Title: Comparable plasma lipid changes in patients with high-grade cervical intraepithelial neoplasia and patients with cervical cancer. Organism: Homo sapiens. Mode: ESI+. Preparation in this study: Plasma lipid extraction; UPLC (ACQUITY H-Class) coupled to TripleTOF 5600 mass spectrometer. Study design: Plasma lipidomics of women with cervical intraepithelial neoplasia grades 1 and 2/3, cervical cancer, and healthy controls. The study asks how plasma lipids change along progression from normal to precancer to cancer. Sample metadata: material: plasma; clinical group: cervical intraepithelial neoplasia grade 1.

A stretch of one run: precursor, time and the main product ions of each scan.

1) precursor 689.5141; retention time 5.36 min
59.0633 (5), 689.5078 (100), 689.5190 (66)

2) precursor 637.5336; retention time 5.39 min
637.3097 (20), 637.4346 (20), 637.4595 (88), 637.4667 (92), 637.4738 (100), 637.4845 (40), 637.4988 (28), 637.5166 (28), 637.5237 (44), 637.5309 (52), 637.5380 (40), 637.9554 (28), 637.9662 (48), 637.9769 (48), 637.9876 (24), 637.9948 (16)

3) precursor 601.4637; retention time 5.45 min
59.0621 (6), 601.4581 (89), 601.4685 (100)

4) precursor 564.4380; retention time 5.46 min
104.1063 (3), 502.8061 (3), 504.1725 (3), 520.8978 (3), 523.1769 (3), 564.4304 (100)

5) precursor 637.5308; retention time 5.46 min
637.2933 (11), 637.3111 (14), 637.4360 (11), 637.4645 (44), 637.4752 (100), 637.5037 (25), 637.5109 (39), 637.5323 (47), 637.5430 (56), 637.5679 (12), 637.9533 (11), 637.9676 (25), 637.9747 (22)

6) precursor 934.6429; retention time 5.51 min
81.9851 (4), 219.1698 (4), 749.4407 (14), 805.4917 (9), 810.7734 (4), 812.6653 (4), 813.9346 (4), 815.4832 (4), 828.7831 (4), 828.9905 (4), 934.6349 (100), 934.6479 (54), 934.6565 (54)

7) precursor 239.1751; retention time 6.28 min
84.0799 (39), 89.0604 (61), 89.0644 (80), 133.0833 (100), 133.0866 (61), 133.0898 (80), 154.0829 (61), 154.0969 (39), 169.1010 (39), 170.0817 (39), 180.9749 (39), 197.0926 (61)

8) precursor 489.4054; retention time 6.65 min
59.0632 (17), 59.0730 (4), 260.1528 (4), 305.1496 (4), 317.1140 (4), 328.2581 (4), 346.8820 (4), 360.9959 (4), 361.0201 (4), 373.1989 (4), 444.8886 (4), 489.3997 (100), 489.4059 (52), 489.4122 (52)

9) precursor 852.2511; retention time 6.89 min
223.0587 (6), 356.0627 (12), 817.2277 (12), 852.2419 (100), 852.2625 (56)

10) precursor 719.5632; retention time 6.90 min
184.0689 (4), 184.0728 (7), 615.7770 (4), 615.8541 (4), 618.8908 (4), 631.8826 (4), 659.7582 (4), 717.3144 (7), 719.5526 (74), 719.5639 (88), 719.5715 (100)

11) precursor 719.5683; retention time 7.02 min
184.0686 (3), 465.3292 (6), 465.3474 (16), 719.5598 (100), 719.5712 (65), 719.5787 (51)

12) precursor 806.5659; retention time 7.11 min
184.0841 (11), 717.9735 (4), 732.4624 (4), 743.4163 (4), 744.3026 (4), 744.8848 (4), 806.5681 (100)
